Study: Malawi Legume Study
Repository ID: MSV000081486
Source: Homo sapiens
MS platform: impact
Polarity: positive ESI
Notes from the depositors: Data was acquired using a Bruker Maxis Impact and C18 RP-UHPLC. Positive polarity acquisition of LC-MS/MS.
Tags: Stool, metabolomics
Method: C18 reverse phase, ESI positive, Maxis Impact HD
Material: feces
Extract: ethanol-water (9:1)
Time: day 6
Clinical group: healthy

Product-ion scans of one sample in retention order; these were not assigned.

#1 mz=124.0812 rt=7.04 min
ProductMz|height
83.0596|100.00
120.9390|65.97
84.0554|57.45
107.0579|46.81

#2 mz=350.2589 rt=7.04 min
ProductMz|height
239.2389|100.00
313.2724|85.84
173.0970|33.33
95.0859|30.83
123.8935|30.00
138.1307|25.00
148.0835|23.33
240.2411|22.50
131.0002|20.84
151.0875|20.84

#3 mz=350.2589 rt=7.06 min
ProductMz|height
240.2373|100.00
223.0482|71.86
314.2631|70.33
239.2345|67.22
209.0596|60.93
85.0409|53.14
140.1538|51.56
258.2506|50.00
348.1358|50.00
85.0977|48.44

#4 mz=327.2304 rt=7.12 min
ProductMz|height
327.2277|100.00
82.8954|9.35
325.2697|9.35
149.1258|8.05
325.2048|8.05
77.0028|7.79
95.0821|7.53
173.1320|7.53
271.1632|7.28
304.9832|6.75

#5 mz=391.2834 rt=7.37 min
ProductMz|height
391.2835|100.00
389.2514|14.22
363.2147|12.76
242.0644|6.27
323.9724|6.27
89.0584|6.07
217.0930|5.23
248.1005|5.02
171.1206|4.81
192.0985|4.81

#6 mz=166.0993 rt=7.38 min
ProductMz|height
166.0975|100.00
124.0878|68.80
124.0474|4.51
125.0686|4.10
97.0710|3.97
84.0471|3.69
148.0835|3.15
110.0608|2.46
126.0219|2.33
107.0658|2.19

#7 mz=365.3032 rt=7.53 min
ProductMz|height
365.3012|100.00
90.9755|18.18
265.1100|11.60
100.0953|11.29
341.8318|9.09
297.1249|8.78
163.0770|7.84
184.0725|7.84
363.1625|7.84
168.0311|7.53

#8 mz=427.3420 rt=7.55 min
ProductMz|height
427.3374|100.00
120.0789|24.74
148.0788|13.56
249.1869|12.88
207.0986|12.20
366.2516|11.87
425.2872|11.87
425.2191|11.19
166.0845|10.51
125.1316|9.83

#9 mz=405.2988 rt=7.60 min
ProductMz|height
405.3001|100.00
360.3269|8.79
303.2311|4.17
339.2304|3.03
221.1785|2.20
306.2800|2.11
337.1055|1.93
403.1982|1.93
397.3781|1.89
285.3358|1.80

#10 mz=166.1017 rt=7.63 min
ProductMz|height
124.0879|100.00
166.0983|88.13
81.0418|9.79
85.0414|8.96
125.0679|8.75
107.0439|7.50
123.1637|7.50
124.0660|4.58
150.0657|4.58
139.0499|4.38

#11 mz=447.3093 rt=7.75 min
ProductMz|height
447.3095|100.00
445.2377|35.30
444.3566|16.11
445.2846|13.81
140.0716|9.72
298.3092|9.72
147.0177|8.95
389.1671|7.67
90.9747|7.42
153.1347|7.16

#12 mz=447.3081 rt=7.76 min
ProductMz|height
447.3052|100.00
445.2576|20.96
445.3255|20.96
90.9668|14.43
445.4032|14.09
326.7836|13.40
148.0632|11.34
147.1113|11.00
326.2403|11.00
133.0876|10.65

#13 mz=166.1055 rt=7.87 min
ProductMz|height
124.0870|100.00
125.0706|18.73
150.0651|9.26
124.1251|6.17
84.0458|5.97
123.0825|5.76
123.0577|5.35
148.0824|5.15
80.0488|4.73
81.0398|4.53

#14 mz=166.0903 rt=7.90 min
ProductMz|height
124.0865|100.00
148.0880|14.53
125.0789|11.31
126.0748|6.25
80.9498|5.07
84.0436|4.39
111.0484|3.88
149.0709|3.88
85.0386|3.38
136.1026|3.38

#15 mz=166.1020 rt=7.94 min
ProductMz|height
124.0874|100.00
166.0982|97.17
125.0710|10.30
148.0847|4.97
149.0992|4.79
149.0825|4.44

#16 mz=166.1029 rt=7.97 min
ProductMz|height
124.0870|100.00
125.0786|16.21
148.0850|8.35
107.0604|7.53
143.9722|5.24
84.0458|4.59
126.0068|3.93
149.1103|3.44
81.0433|3.28

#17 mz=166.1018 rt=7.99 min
ProductMz|height
166.0984|100.00
124.0865|88.72
110.0817|3.88
87.9788|3.52
149.0694|3.28
83.0587|2.91
148.0861|2.91
150.0604|2.79
139.1079|2.67
149.0906|2.67

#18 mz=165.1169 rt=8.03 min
ProductMz|height
124.0878|100.00
165.1141|37.23
148.0888|24.45
120.0832|6.52
125.0724|6.52
121.0708|5.98
137.0867|5.71
147.0065|5.16
107.0622|4.35

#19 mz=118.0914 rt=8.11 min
ProductMz|height
94.9436|100.00

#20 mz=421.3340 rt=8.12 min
ProductMz|height
421.3283|100.00
195.9732|8.98
284.9156|8.74
184.0711|7.77
285.2339|7.28
384.8934|7.28
195.1166|6.56
237.1122|6.31
253.1131|6.31
201.1720|5.83

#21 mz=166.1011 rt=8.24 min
ProductMz|height
166.0983|100.00
124.0880|81.49
148.0849|7.11
125.0858|7.00
84.0430|5.80
107.0599|4.05
125.0697|3.83
99.0548|3.17
108.0378|3.06
85.0385|2.52

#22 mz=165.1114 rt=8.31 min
ProductMz|height
124.0888|100.00
165.1128|54.05
125.0889|15.88
119.9779|7.09
85.0409|5.07
149.0519|4.39
80.9469|4.22
80.9267|3.88
122.0823|3.88
108.0434|3.72

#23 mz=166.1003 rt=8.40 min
ProductMz|height
166.0997|100.00
124.0872|91.16
107.0600|5.50
148.0806|4.27
132.8990|4.08
149.0835|3.88
136.0896|2.84
84.0468|2.65
148.1485|2.65
138.1055|2.56

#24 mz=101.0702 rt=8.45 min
ProductMz|height
101.0699|100.00
83.0861|5.36

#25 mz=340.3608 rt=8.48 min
ProductMz|height
340.3608|100.00
338.1098|17.37
88.0750|7.51
321.3217|5.29
203.0382|3.70
82.9400|3.33
133.0863|3.33
187.1128|3.33
194.0916|3.33
268.2816|3.20

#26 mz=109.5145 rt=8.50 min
ProductMz|height
97.0097|100.00
99.5125|49.14
99.5850|31.58

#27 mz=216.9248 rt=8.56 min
ProductMz|height
90.9768|100.00
80.9487|86.57
173.1172|41.80
169.9746|40.29
177.1427|40.29
201.1143|31.34

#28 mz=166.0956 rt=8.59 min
ProductMz|height
166.0976|100.00
124.0865|73.78
148.0869|10.97
125.0813|10.86
150.0681|6.79
149.0555|3.97
96.0391|3.13
107.0591|3.13
108.9982|2.82
126.0815|2.61

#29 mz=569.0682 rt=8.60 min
ProductMz|height
282.2855|100.00
226.9469|56.93
286.8564|55.54
168.0334|54.16
341.1987|51.39
361.3496|50.00
397.2383|47.23
186.9141|45.84
283.2849|45.84
311.2123|45.84

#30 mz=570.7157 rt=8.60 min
ProductMz|height
570.7194|100.00
568.5648|43.00
244.1694|21.24
81.0291|15.05
346.7871|15.05
233.1779|13.97
175.1314|13.71
549.4848|11.29
267.1795|11.02
429.2821|10.21

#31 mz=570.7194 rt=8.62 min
ProductMz|height
570.7196|100.00
117.0920|13.90
568.5715|12.16
300.2865|10.15
186.1269|8.90
215.1489|8.40
101.0980|7.14
346.7871|6.27
81.0312|6.02
244.1677|5.64

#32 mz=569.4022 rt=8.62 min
ProductMz|height
117.0908|100.00
175.1322|79.98
215.1463|75.63
300.2867|59.13
81.0313|57.37
247.8265|54.79
233.1775|50.44
273.1874|44.34
310.3148|43.48
362.9839|42.60

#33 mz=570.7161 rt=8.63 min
ProductMz|height
570.7181|100.00
186.1264|18.09
81.0294|12.67
568.5714|9.33
117.0887|6.95
158.9664|6.19
184.8914|5.81
175.1327|5.71
569.0786|5.71
300.2964|5.24

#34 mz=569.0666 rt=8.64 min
ProductMz|height
184.8889|100.00
175.1304|92.53
117.0934|77.59
81.0309|59.81
282.2809|50.49
215.1567|44.85
87.0459|42.07
311.3212|41.11
267.1718|40.19
185.8846|34.57

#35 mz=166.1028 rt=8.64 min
ProductMz|height
124.0872|100.00
125.0696|13.72
148.0835|11.09
125.0888|7.90
107.0614|7.80
108.0705|3.48
83.0578|3.38
81.0407|3.01
150.0572|2.63
149.0836|2.35

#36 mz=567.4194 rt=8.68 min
ProductMz|height
186.1274|100.00
215.1433|84.52
247.8358|80.91
282.2807|76.37
117.0888|61.82
175.1354|61.82
244.1657|53.61
157.1053|49.10
429.2805|46.36
564.3787|46.36

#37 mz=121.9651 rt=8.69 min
ProductMz|height
121.9648|100.00
95.0623|44.45
82.0662|36.67
96.0809|22.23
79.0521|20.01

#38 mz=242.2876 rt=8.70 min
ProductMz|height
242.2854|100.00
173.9938|11.04
201.1197|9.09
139.1015|8.44
228.8968|7.79
184.8960|7.14
189.1111|6.82
161.0706|6.17
133.1060|5.84
203.1435|5.52

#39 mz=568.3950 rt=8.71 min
ProductMz|height
282.2819|100.00
186.1244|96.00
310.3090|77.59
311.3170|60.01
566.5690|55.18
117.0893|52.78
565.5694|52.00
389.2481|44.80
215.1357|39.99
233.1683|39.99

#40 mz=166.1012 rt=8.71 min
ProductMz|height
166.0975|100.00
124.0871|81.98
124.0664|7.81
148.0857|7.46
125.0845|7.11
107.0596|2.81
149.0699|2.81
122.0759|2.55
123.0784|2.46
81.0380|2.37

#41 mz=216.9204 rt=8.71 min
ProductMz|height
90.9761|100.00
80.9464|86.92
136.0507|67.37
124.0854|63.03
188.0620|60.86
141.0676|58.69
87.9758|56.52
157.0811|56.52
135.0500|47.80
201.0631|41.29

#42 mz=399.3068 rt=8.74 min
ProductMz|height
284.8143|100.00
162.9044|86.35
397.2794|78.78
270.8611|57.57
397.1868|54.56
397.2397|48.48
195.1395|43.95
260.1263|40.91
143.0114|37.87
184.8859|37.87

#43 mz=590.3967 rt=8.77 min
ProductMz|height
587.5475|100.00
590.3998|75.87
588.5472|55.16
186.1229|15.43
117.0922|12.52
331.2279|8.29
244.1658|8.15
380.2470|7.71
587.4074|7.13
557.3291|6.55

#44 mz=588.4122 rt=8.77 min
ProductMz|height
184.8892|100.00
117.0898|93.65
215.1478|67.09
494.9095|53.17
207.0272|50.63
455.9810|49.37
81.0317|48.10
233.1770|44.31
298.1394|43.04
302.6929|43.04

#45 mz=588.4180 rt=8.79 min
ProductMz|height
117.0921|100.00
186.1252|88.06
233.1716|79.50
81.0338|70.94
184.8915|52.14
588.4167|52.14
305.8782|37.61
387.2325|33.33
585.4818|33.33
175.1268|31.64

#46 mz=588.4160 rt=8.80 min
ProductMz|height
291.2148|100.00
186.1235|88.07
306.2160|78.58
322.2011|74.98
81.0278|73.82
313.1933|67.85
247.8233|66.65
213.1206|57.13
467.0026|54.76
244.1601|50.00

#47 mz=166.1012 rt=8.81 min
ProductMz|height
166.0972|100.00
124.0859|77.83
125.0707|5.98
148.0863|3.63
150.0670|2.78
124.8440|2.54
150.0988|2.12
82.0298|1.93
125.0965|1.81
83.0556|1.75

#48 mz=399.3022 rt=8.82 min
ProductMz|height
399.3077|100.00
302.8234|9.60
184.8859|8.04
285.8267|8.04
397.2900|7.14
395.9644|6.48
91.9789|5.80
123.0828|5.80
90.9746|5.58
311.1599|5.58

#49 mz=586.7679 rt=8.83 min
ProductMz|height
175.1338|100.00
117.0921|93.70
273.1883|39.65
247.8267|33.79
186.1245|31.98
458.3076|28.83
233.1734|27.47
389.2582|23.88
331.2258|23.43
584.3980|22.97

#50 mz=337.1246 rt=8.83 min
ProductMz|height
169.0321|100.00
276.1275|94.67
214.0479|78.91
109.0991|76.29
81.0699|71.05
153.0573|71.05
335.1864|71.05
113.0597|63.14
304.1578|60.52
205.1121|55.24

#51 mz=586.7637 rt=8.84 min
ProductMz|height
117.0900|100.00
186.1271|54.59
175.1311|43.65
81.0324|30.98
583.3882|27.81
267.1780|26.05
215.1464|24.65
273.1894|22.89
247.8317|21.48
184.8954|20.07

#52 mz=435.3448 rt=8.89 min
ProductMz|height
435.3452|100.00
320.8634|17.54
341.1580|12.28
126.0265|10.24
252.8783|10.24
350.2699|8.48
238.1982|8.18
318.9643|8.18
153.0884|7.89
388.9803|7.89

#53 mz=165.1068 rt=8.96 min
ProductMz|height
124.0861|100.00
148.0867|17.30
125.0832|11.25
123.0923|9.46
137.1102|4.90
149.0684|4.90
107.0559|4.40
95.0612|4.08
83.0611|3.59
147.0894|3.59

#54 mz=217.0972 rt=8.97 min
ProductMz|height
80.9462|100.00
170.0372|54.57
139.0712|40.01
90.9754|36.37
177.0589|30.91
175.0995|29.10

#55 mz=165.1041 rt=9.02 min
ProductMz|height
124.0869|100.00
107.0597|13.53
125.0713|11.22
148.0854|7.92
140.1171|6.60
84.0433|4.62
163.0959|4.29
149.0853|3.63
124.8445|3.47
123.0820|3.30

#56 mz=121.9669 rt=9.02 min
ProductMz|height
121.9663|100.00
83.0607|18.62
80.0469|17.93
82.0600|13.10

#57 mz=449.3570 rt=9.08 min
ProductMz|height
449.3598|100.00
447.2950|15.08
447.3790|11.75
284.8138|9.31
160.9748|8.87
163.0864|8.87
187.0399|8.65
95.0829|7.98
213.9255|7.54
165.0876|7.32

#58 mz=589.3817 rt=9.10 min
ProductMz|height
587.5485|100.00
226.9525|4.79
263.9687|4.59
195.9758|4.50
284.8112|3.83
253.9305|3.54
200.1278|3.35
587.3464|3.35
133.0903|3.06
235.9559|3.06

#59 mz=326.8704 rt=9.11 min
ProductMz|height
90.9765|100.00
158.9644|41.09
325.1665|15.19
191.0218|10.21
162.0913|9.16
225.1133|7.59
251.1317|7.59
208.9160|6.54
80.9512|6.28
183.0616|6.28

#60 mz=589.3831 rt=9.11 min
ProductMz|height
587.5532|100.00
184.8900|9.35
195.9717|9.23
87.0424|8.61
587.4069|6.23
316.9981|5.86
352.9012|5.61
586.4341|5.24
208.9010|4.99
321.9188|4.74

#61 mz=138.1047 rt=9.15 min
ProductMz|height
138.1027|100.00
121.0738|5.84
123.0793|5.84
110.0711|4.71
121.0491|4.71
85.9484|4.14
112.0521|3.96

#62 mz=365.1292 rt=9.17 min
ProductMz|height
158.9654|100.00
226.9533|90.59
90.9757|87.69
298.9773|57.90
252.8735|35.66
253.9319|25.73
128.9572|23.38
227.9544|20.47
319.2899|20.47
363.1751|19.29

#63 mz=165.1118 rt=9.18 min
ProductMz|height
124.0876|100.00
165.1128|55.91
148.0869|13.35
125.0831|10.51
83.0585|8.06
123.0932|7.76
149.0537|3.83
107.0509|3.44
125.0449|3.34
147.0938|2.85

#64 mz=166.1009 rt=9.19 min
ProductMz|height
166.0975|100.00
124.0865|73.58
107.0602|8.20
83.0601|7.29
125.0763|7.14
84.0434|5.51
148.0868|3.47
123.0913|3.11
81.0394|2.04
124.0530|2.04

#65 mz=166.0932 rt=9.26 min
ProductMz|height
166.0968|100.00
124.0871|99.46
125.0790|7.94
149.0831|5.08
148.0843|3.84
84.0423|2.68
150.0907|2.50
83.0586|2.32
123.0813|2.32
136.0915|2.14

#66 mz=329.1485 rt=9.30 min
ProductMz|height
90.9769|100.00
158.9655|86.69
207.1264|72.41
327.2560|53.05
286.1725|27.54
215.0496|25.51
275.0895|25.51
162.9048|24.49
87.0423|23.45
137.0406|21.42

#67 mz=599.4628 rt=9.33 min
ProductMz|height
599.4667|100.00
596.3843|8.64
504.9148|8.07
195.9716|7.75
226.9480|7.35
317.2066|6.06
430.9042|5.49
436.9431|5.25
511.9055|5.17
386.9665|5.01

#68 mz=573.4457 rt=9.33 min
ProductMz|height
573.4484|100.00
277.2171|23.90
295.2304|15.75
195.9702|12.54
346.9935|11.66
555.5772|10.50
97.0985|9.91
507.1424|9.91
134.9990|9.62
107.9690|9.33

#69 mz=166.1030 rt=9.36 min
ProductMz|height
124.0866|100.00
148.0866|8.41
125.0730|7.39
107.0585|7.30
83.0583|5.27
123.0921|4.99
138.1061|4.71
127.1290|3.33
147.0912|3.24
84.0443|2.87

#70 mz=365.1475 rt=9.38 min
ProductMz|height
90.9765|100.00
158.9603|55.22
226.9541|47.86
170.0304|23.93
158.9327|23.32
231.0754|19.01
239.1290|19.01
305.0542|17.17
231.0920|16.57
227.9561|15.96

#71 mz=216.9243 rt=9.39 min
ProductMz|height
80.9481|100.00
90.9755|67.24
200.0857|31.58
82.9440|21.05
215.1019|16.37
131.0413|13.45
202.0939|12.86
174.1071|12.28
157.1317|11.69
158.9633|9.94

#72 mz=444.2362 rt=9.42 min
ProductMz|height
184.8874|100.00
195.9711|78.10
399.2358|65.74
331.9472|50.68
216.9217|49.32
162.9167|47.94
441.3606|43.82
152.9592|39.73
400.2290|39.73
426.2102|38.35

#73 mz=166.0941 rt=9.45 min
ProductMz|height
166.0981|100.00
124.0873|79.93
84.0425|9.69
125.0770|8.39
148.0881|7.48
107.0645|3.20
149.0819|3.05
126.0674|2.29
85.0319|1.98
123.0920|1.91

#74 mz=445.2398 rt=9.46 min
ProductMz|height
443.3312|100.00
445.2360|75.78
443.2196|19.71
400.2427|17.75
263.9575|14.37
90.9756|14.09
399.9375|10.71
166.0796|9.30
315.1901|8.45
107.9677|8.17

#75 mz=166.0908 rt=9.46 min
ProductMz|height
124.0864|100.00
148.0850|13.42
125.0891|8.86
109.1039|3.24
148.0651|3.07
84.0439|2.28
123.0932|2.02

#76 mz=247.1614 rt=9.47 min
ProductMz|height
124.0870|100.00
80.9456|14.23
148.0839|8.18
190.1288|4.98
189.1153|4.80
147.0130|4.63
230.1478|4.63
124.0462|4.45
206.1394|4.45
125.0894|4.27

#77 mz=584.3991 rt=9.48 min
ProductMz|height
584.4042|100.00
582.3666|71.83
582.8693|47.27
337.0984|30.91
581.2712|27.73
399.9332|25.46
303.2333|24.55
321.9100|21.81
581.3134|21.36
253.9302|20.91

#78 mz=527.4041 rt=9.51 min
ProductMz|height
527.4078|100.00
525.3145|35.94
327.2270|31.88
245.1480|24.06
328.2365|20.81
509.4059|14.05
524.8439|13.51
208.1345|10.54
436.9414|10.27
226.9569|10.00

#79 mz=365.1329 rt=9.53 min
ProductMz|height
365.1364|100.00
226.9554|18.55
90.9740|9.19
158.9641|9.19
363.1761|7.67
305.1459|3.75
296.1128|3.30
264.1214|3.12
321.9150|2.94
132.1072|2.59

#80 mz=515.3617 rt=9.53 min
ProductMz|height
513.2609|100.00
311.1416|84.23
181.1214|63.16
313.2023|61.41
226.9461|59.66
467.3967|54.40
90.9790|50.90
182.0892|50.90
197.1211|50.90
302.8580|50.90

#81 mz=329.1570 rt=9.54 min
ProductMz|height
207.1209|100.00
90.9763|97.19
183.0682|51.44
158.9626|39.05
181.0891|34.30
183.1066|32.40
197.0764|32.40
283.1552|32.40
160.9649|28.57
327.1610|28.57

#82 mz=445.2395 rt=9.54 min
ProductMz|height
445.2410|100.00
443.3342|61.47
195.9691|10.35
443.1967|8.49
399.2314|8.07
226.9443|7.66
188.0401|7.04
137.0889|6.83
371.1614|6.42
235.1348|6.00

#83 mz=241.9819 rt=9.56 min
ProductMz|height
195.9706|100.00
213.9914|76.94
107.9670|69.24
161.1048|61.53
184.9783|59.63
113.1327|51.93
170.0972|44.22
202.1146|40.40
175.9590|38.47
144.0793|36.54

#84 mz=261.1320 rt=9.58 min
ProductMz|height
261.1308|100.00
126.0274|25.24
90.9763|24.93
218.1563|9.47
160.0839|8.20
151.0439|7.89
218.0808|7.57
171.1352|7.26
191.0962|6.62
150.0829|5.99

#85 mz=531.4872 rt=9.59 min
ProductMz|height
531.4862|100.00
226.9507|32.62
90.9761|13.53
158.9646|8.03
529.2464|5.49
227.9559|5.33
235.9631|5.33
529.3815|4.31
148.0107|4.23
529.4219|3.80

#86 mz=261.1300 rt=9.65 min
ProductMz|height
261.1305|100.00
90.9782|15.47
179.1145|9.53
126.0326|9.28
216.1221|6.70
148.0857|6.19
218.1290|6.19
134.0709|5.67
248.8995|4.38

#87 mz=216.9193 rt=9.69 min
ProductMz|height
80.9461|100.00
90.9752|51.94
82.9462|21.54
204.0859|20.99
215.1249|20.99
82.9322|14.36
175.0982|13.81
87.9705|11.60
172.1095|11.05
170.0736|10.50

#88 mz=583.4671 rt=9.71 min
ProductMz|height
195.9720|100.00
235.9646|58.61
263.9547|58.61
362.2109|36.22
391.0392|35.34
157.0111|34.49
581.3924|34.49
369.7865|29.31
278.1530|28.45
294.9523|27.58

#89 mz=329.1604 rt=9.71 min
ProductMz|height
329.1561|100.00
90.9771|38.65
158.9604|28.22
207.1232|22.08
124.0901|19.02
148.0048|14.42
82.0028|8.59
182.0928|8.59
184.8244|8.59
197.0690|8.59

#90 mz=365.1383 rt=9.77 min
ProductMz|height
365.1383|100.00
226.9509|28.17
90.9756|21.92
158.9596|19.43
163.0021|7.49
295.1568|4.99
309.1216|4.99
162.0937|4.81
222.9772|4.81
299.9677|4.64

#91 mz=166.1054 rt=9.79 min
ProductMz|height
124.0871|100.00
148.0885|9.72
125.0870|9.19
84.0435|6.51
81.0403|4.46
149.0695|3.93
109.1075|3.57
149.0935|2.95
126.0755|2.59
85.0397|2.50

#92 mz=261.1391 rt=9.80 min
ProductMz|height
126.0278|100.00
90.9776|81.96
205.1186|22.11
163.0079|20.93
133.9883|16.87
148.0137|16.29
124.0850|15.71
245.1549|15.12
109.0645|14.54
158.9636|12.79

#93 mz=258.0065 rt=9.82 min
ProductMz|height
90.9750|100.00
190.0207|27.44
104.0088|13.72
147.0132|12.81
256.2612|9.75
160.0805|8.84
208.9102|8.84
105.0038|8.23
122.9845|7.62
165.0274|7.62

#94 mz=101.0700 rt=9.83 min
ProductMz|height
101.0707|100.00
83.0848|2.92
99.0049|2.84

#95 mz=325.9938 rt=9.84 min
ProductMz|height
90.9753|100.00
158.9649|74.85
104.0071|17.75
197.0747|16.56
158.9141|11.54
209.0775|10.65
173.9896|10.36
170.0240|9.47
230.1411|9.47
189.0075|9.17

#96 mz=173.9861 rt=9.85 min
ProductMz|height
107.9615|100.00
142.0531|96.97
133.0736|69.72
147.0860|69.72
130.0616|66.69

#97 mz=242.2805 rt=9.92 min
ProductMz|height
242.2839|100.00
90.9767|17.20
106.9506|12.10
87.9767|8.92
80.9450|7.96
85.0983|7.64
216.1279|6.69
106.9656|6.05
133.0766|6.05
162.0980|6.05

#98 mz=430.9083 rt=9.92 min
ProductMz|height
226.9515|100.00
429.2829|27.54
158.9629|23.97
90.9752|19.47
428.3073|17.60
429.2207|8.43
101.0730|6.37
365.0836|6.18
100.1143|5.24
191.0164|5.24

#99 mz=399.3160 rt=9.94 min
ProductMz|height
399.3107|100.00
233.0329|21.15
397.2947|10.71
148.0118|9.40
230.9823|9.14
247.0398|8.36
193.0860|7.83
232.1062|7.83
123.0815|7.31
283.2568|7.31

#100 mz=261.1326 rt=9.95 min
ProductMz|height
261.1321|100.00
90.9761|23.01
139.1027|5.46
121.0879|4.97
152.1164|4.47
173.9942|4.31
126.0247|3.64
215.9861|3.48
219.1200|3.31
152.9854|2.98

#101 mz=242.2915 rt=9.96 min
ProductMz|height
90.9774|100.00
124.0893|67.38
158.9683|57.18
175.0421|48.97
195.9715|46.95
201.0977|46.95
160.0377|42.87
172.0806|42.87
173.0234|42.87
168.0663|36.74

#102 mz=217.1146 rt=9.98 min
ProductMz|height
80.9472|100.00
215.1272|27.12
198.1139|25.42
82.9417|22.88
90.9747|22.03
199.1563|21.19
148.9396|19.49
109.0755|18.64
79.9162|16.10
148.9623|16.10

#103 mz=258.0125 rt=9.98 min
ProductMz|height
90.9758|100.00
87.9772|33.54
190.0198|31.54
148.0121|17.44
104.0089|11.07
171.9596|9.39
190.9699|9.39
173.9539|8.39
216.1185|8.39
108.9888|8.06

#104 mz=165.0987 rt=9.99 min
ProductMz|height
124.0882|100.00
148.0868|20.75
107.0588|8.72
125.0735|8.44
84.0451|6.23
83.0617|4.43
147.1021|3.87
127.0635|3.59
114.0235|3.04
121.0763|3.04

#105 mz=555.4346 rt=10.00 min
ProductMz|height
555.4349|100.00
553.8538|32.86
553.3508|28.10
327.2288|26.98
552.6317|26.68
553.3196|26.12
203.1251|19.10
491.0011|17.98
261.1715|17.14
87.0454|15.73

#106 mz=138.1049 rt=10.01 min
ProductMz|height
138.1029|100.00
107.0596|10.95
97.0792|8.36
121.0753|5.19

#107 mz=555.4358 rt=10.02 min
ProductMz|height
555.4332|100.00
553.3518|68.31
327.2275|55.32
553.8455|27.54
328.2349|12.96
168.0386|11.80
235.9647|10.65
295.1559|9.26
553.6265|8.80
193.0891|8.56

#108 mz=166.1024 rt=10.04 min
ProductMz|height
124.0862|100.00
125.0699|14.94
83.0589|9.29
125.0904|8.11
107.0615|5.46
148.0915|4.55
147.0915|3.64
125.1134|3.28
149.0822|3.28
128.8719|2.92

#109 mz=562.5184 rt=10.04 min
ProductMz|height
559.5189|100.00
562.5121|92.47
560.3922|64.36
559.3821|59.78
226.9528|58.80
560.5161|27.11
90.9776|22.87
559.8616|18.30
123.0401|17.97
559.8312|16.99

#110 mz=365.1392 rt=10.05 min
ProductMz|height
365.1374|100.00
226.9506|23.45
158.9643|16.31
90.9767|9.70
363.1495|7.95
91.9775|6.20
363.1878|5.93
230.9799|4.45
171.0260|4.04
184.8925|4.04

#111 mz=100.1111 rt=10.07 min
ProductMz|height
100.1113|100.00
83.0839|52.98

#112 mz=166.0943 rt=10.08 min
ProductMz|height
166.0981|100.00
124.0867|59.18
125.0774|5.13
147.0919|4.42
84.0479|3.46
148.0870|2.95
149.0811|2.44
151.0102|1.86
111.0557|1.79
83.0608|1.54

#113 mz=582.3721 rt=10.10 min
ProductMz|height
582.3641|100.00
195.9730|32.25
399.9270|26.78
283.2735|24.05
235.9630|22.40
87.0444|20.21
200.1212|19.68
317.1755|18.58
258.1699|18.03
579.8680|17.48

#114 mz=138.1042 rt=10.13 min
ProductMz|height
138.1029|100.00
80.0520|6.26
119.0592|4.59

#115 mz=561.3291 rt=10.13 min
ProductMz|height
559.5104|100.00
559.3806|73.39
226.9536|24.33
558.4645|10.52
559.2451|9.90
282.2878|8.45
515.3165|7.84
212.0370|7.63
263.2377|7.42
158.9633|7.01

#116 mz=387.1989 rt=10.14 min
ProductMz|height
387.1990|100.00
385.2593|34.59
385.2057|22.12
385.2907|17.40
216.9212|16.06
170.0366|10.39
341.1949|9.45
87.9746|8.13
227.1006|7.18
191.0216|6.05

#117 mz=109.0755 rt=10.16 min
ProductMz|height
109.0760|100.00
92.0467|4.57

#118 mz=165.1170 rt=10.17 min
ProductMz|height
124.0867|100.00
149.0821|11.32
125.0742|8.83
83.0597|6.72
123.0643|4.99
148.0812|4.22
107.0629|4.03
109.0773|3.84
136.0898|3.45
